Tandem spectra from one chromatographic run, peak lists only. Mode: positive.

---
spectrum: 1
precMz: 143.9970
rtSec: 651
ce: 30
mz: [98.0604,76.5334,70.8076,63.4291,50.2377]
abundance: [1000,463,504,557,423]

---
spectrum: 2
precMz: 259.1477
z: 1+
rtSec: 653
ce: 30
mz: [216.7402,140.1224,95.8167,90.0424,75.0975,68.4391,56.1071,55.2982,55.0974]
abundance: [1000,226,250,231,280,204,232,224,229]

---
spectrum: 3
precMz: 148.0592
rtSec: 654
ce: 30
mz: [148.0589,73.9818,58.0659]
abundance: [1000,825,753]

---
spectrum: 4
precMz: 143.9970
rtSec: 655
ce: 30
mz: [98.0599,88.0749,54.0630]
abundance: [1000,664,642]

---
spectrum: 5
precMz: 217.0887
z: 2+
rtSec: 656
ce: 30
mz: [217.0884,161.0259,160.0222,143.9994,142.9961,106.0482,105.0451,96.0526,95.0491,57.0702]
abundance: [238,851,525,1000,804,134,76,247,160,156]

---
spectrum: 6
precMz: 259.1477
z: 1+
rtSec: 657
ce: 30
mz: [226.5017,220.6738,154.9695,131.6531,102.8749,101.1362,93.2059,52.3080]
abundance: [593,1000,593,687,596,637,811,634]

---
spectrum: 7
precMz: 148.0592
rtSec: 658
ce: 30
mz: [148.0594,137.3170,112.7985,87.6681,76.2876,63.0070,61.1838]
abundance: [1000,693,775,667,679,809,602]

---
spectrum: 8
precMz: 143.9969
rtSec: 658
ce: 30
mz: [135.2309,129.5167,100.9009,98.0601,75.5796,69.5698,55.2038]
abundance: [526,605,596,1000,526,574,500]

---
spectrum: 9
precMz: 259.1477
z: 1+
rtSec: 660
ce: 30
mz: [220.0556,220.0357,154.9700,60.0105]
abundance: [977,1000,970,806]

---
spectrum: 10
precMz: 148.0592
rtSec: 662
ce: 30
mz: [89.0220,82.0650,73.4336,63.2884,63.0065,59.1446]
abundance: [948,936,944,782,1000,800]

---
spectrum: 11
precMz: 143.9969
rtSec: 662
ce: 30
mz: [112.7923,77.2907,67.2648,65.0741,63.2739,60.4291]
abundance: [803,1000,870,1000,794,837]

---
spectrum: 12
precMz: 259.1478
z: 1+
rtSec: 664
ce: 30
mz: [245.7578,220.0506,147.5776,63.9780]
abundance: [543,1000,567,404]

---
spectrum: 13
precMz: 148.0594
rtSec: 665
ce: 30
mz: [148.0597,87.9012,56.9379,55.0547]
abundance: [1000,842,837,901]

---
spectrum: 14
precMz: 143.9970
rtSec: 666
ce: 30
mz: [130.7832,98.0601,93.7972,71.5626,66.5016,65.5756,54.2127]
abundance: [850,1000,602,596,541,539,731]

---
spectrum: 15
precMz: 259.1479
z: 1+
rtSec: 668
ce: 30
mz: [220.6774,190.4987,154.9695,112.5948,57.8192]
abundance: [1000,529,568,453,437]

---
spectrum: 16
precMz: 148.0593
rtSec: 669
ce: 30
mz: [145.6734,103.0376,88.9044,66.1698]
abundance: [1000,936,821,765]

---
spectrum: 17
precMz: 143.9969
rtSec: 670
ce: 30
mz: [98.0598,80.0447]
abundance: [1000,663]

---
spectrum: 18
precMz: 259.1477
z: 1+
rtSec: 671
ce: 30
mz: [220.0412,206.6211,154.9700,95.8096,85.7344]
abundance: [1000,489,736,468,458]

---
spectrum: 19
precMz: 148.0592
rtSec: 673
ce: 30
mz: [148.0594,127.5210,121.3175,103.0385,99.2311,75.1504]
abundance: [1000,855,778,826,766,908]

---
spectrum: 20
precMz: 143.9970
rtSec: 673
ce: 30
mz: [136.3826,98.0599,77.5624,67.5507,64.0466,53.7481,50.5159]
abundance: [526,1000,460,477,465,430,478]

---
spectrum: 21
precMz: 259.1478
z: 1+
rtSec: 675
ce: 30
mz: [220.0535,196.1048,154.9690,146.2798,127.7346,115.4352,112.5905,89.7255,62.7730,54.1646]
abundance: [998,420,1000,414,399,388,389,476,482,544]

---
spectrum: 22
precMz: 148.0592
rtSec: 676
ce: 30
mz: [148.0582,61.7973,61.1608,55.0546]
abundance: [1000,729,742,863]

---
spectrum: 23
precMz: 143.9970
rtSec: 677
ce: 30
mz: [116.1081,98.0601]
abundance: [780,1000]

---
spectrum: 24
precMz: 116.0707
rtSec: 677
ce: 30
mz: [116.0705,70.0653]
abundance: [259,1000]

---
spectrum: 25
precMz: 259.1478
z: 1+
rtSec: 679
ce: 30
mz: [227.2709,218.5592,218.5407,154.9687,78.3540,69.4150]
abundance: [660,832,614,1000,563,501]

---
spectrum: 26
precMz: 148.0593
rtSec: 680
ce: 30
mz: [148.0598,131.6613,111.7793,93.1995,85.9381,82.0655,55.5813]
abundance: [881,677,790,716,685,1000,742]

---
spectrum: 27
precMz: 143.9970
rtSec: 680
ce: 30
mz: [107.2608,102.5584,98.0603]
abundance: [728,823,1000]

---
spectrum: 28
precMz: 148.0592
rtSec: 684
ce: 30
mz: [120.9026,84.0445,63.0251,63.0068]
abundance: [648,1000,600,641]

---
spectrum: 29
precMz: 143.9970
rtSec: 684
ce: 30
mz: [117.3422,98.0600,59.9575]
abundance: [576,1000,595]

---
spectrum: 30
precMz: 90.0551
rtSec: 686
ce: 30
mz: [90.0551,72.0809]
abundance: [72,1000]

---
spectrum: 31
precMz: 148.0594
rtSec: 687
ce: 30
mz: [148.0596,103.7329,96.2673,89.0222,63.0067]
abundance: [1000,649,541,805,623]

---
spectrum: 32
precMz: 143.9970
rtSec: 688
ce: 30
mz: [141.8574,116.1586,98.0602,88.0761]
abundance: [686,667,1000,667]

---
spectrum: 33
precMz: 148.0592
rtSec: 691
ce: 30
mz: [148.0590,59.0986,58.7575,56.9178,55.7617,55.0546,50.7683]
abundance: [927,491,587,516,457,1000,498]

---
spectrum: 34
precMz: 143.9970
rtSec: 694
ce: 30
mz: [87.1654,65.4686]
abundance: [929,1000]

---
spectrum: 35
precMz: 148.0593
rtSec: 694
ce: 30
mz: [148.0597,145.9076,117.6260,95.3979,56.0341]
abundance: [1000,864,876,871,961]

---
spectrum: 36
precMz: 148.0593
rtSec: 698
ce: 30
mz: [148.0589,103.0381,97.6176,75.6317,69.3516,67.3792,57.4667,54.0872,51.7948]
abundance: [1000,613,573,497,452,514,469,510,490]

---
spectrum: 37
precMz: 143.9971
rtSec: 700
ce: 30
mz: [133.9938,98.0603,95.2927,87.2924,84.6124,72.5111,71.8827,69.8699]
abundance: [818,983,945,850,1000,811,774,870]

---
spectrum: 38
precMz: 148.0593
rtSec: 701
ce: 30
mz: [144.9758,144.1434,103.0381,86.0746,63.0067,55.0547]
abundance: [663,633,983,609,696,1000]

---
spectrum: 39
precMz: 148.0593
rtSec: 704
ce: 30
mz: [148.0592,117.5724,102.0559,97.8091,89.1354,80.8108,57.1959,56.2954,52.0928]
abundance: [1000,816,863,695,822,832,737,762,913]

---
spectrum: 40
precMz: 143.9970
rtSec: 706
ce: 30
mz: [98.0603]
abundance: [1000]

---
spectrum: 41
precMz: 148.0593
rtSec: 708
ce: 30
mz: [148.0601,103.0382,84.0445,77.0141]
abundance: [965,790,1000,673]

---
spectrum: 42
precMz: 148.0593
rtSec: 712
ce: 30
mz: [148.0606,120.8737,84.0447,55.0547,54.9950]
abundance: [1000,601,648,593,573]

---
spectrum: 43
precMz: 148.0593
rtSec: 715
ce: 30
mz: [148.0595,103.0377,101.8030,95.6173]
abundance: [1000,586,419,515]

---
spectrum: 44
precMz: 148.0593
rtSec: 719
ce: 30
mz: [148.0592,124.9438,98.0593,84.0443,70.9007,69.0580,55.0547,52.9013]
abundance: [1000,645,820,998,507,529,606,601]

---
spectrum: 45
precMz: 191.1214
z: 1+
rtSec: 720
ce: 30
mz: [146.0625,105.9632]
abundance: [420,1000]

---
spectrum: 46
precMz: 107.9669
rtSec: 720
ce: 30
mz: [80.0495,58.9817]
abundance: [1000,817]

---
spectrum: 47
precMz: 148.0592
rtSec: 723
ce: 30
mz: [148.0597,110.4961,100.2372,84.0444,67.1198,63.6828,55.0545,52.5188]
abundance: [980,593,665,1000,589,608,735,512]

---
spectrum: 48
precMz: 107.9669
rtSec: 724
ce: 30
mz: [97.6016,96.9064,87.7625,53.2739]
abundance: [1000,912,901,812]

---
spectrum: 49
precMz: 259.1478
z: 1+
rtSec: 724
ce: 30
mz: [256.8273,220.4989,154.9692,144.6946,136.6660,123.8832,100.4282,54.8636]
abundance: [91,92,1000,70,73,71,73,65]

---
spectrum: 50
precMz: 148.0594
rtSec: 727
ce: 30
mz: [148.0596,125.6748,103.0376,63.0068]
abundance: [854,674,737,1000]

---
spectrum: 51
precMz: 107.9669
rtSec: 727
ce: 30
mz: [99.1544,82.7693,80.0492,75.4626,50.9174]
abundance: [497,466,1000,464,478]

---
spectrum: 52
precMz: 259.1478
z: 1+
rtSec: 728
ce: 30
mz: [154.9691,124.8634,62.0814,56.9547]
abundance: [1000,70,59,68]

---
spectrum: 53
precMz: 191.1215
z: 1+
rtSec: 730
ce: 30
mz: [146.0632,105.9629,89.8768]
abundance: [728,1000,453]

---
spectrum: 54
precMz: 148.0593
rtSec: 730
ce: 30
mz: [148.0590,89.0227,84.0449,71.0435]
abundance: [843,484,1000,529]

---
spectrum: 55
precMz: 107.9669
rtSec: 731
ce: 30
mz: [89.7779,80.0496,70.1121,55.1682]
abundance: [520,1000,513,560]

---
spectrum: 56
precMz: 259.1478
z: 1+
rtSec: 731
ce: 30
mz: [154.9692,154.0475,92.9450,62.9817]
abundance: [1000,67,63,93]

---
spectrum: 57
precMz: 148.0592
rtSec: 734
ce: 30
mz: [148.0602,146.1408,116.1357,84.0446]
abundance: [734,544,605,1000]

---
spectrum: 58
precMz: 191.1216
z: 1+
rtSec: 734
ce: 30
mz: [162.9614,146.0615,123.9628,105.9629]
abundance: [482,532,580,1000]

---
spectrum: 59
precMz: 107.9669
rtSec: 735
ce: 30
mz: [104.2653,99.7374,80.0496,71.7936,57.4082,56.1593,52.6884]
abundance: [295,274,1000,275,250,293,220]

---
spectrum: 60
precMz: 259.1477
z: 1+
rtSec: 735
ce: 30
mz: [209.0297,199.4523,154.9692,133.4868,73.6003,50.1092]
abundance: [71,60,1000,55,56,59]

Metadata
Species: Arabidopsis thaliana
Instrument: Thermo Q Exactive HF hybrid Orbitrap
Material: plant tissue
Method: HILIC amide, positive mode
Dataset: Arabidopsis Nit1 knockout metabolomics
Repository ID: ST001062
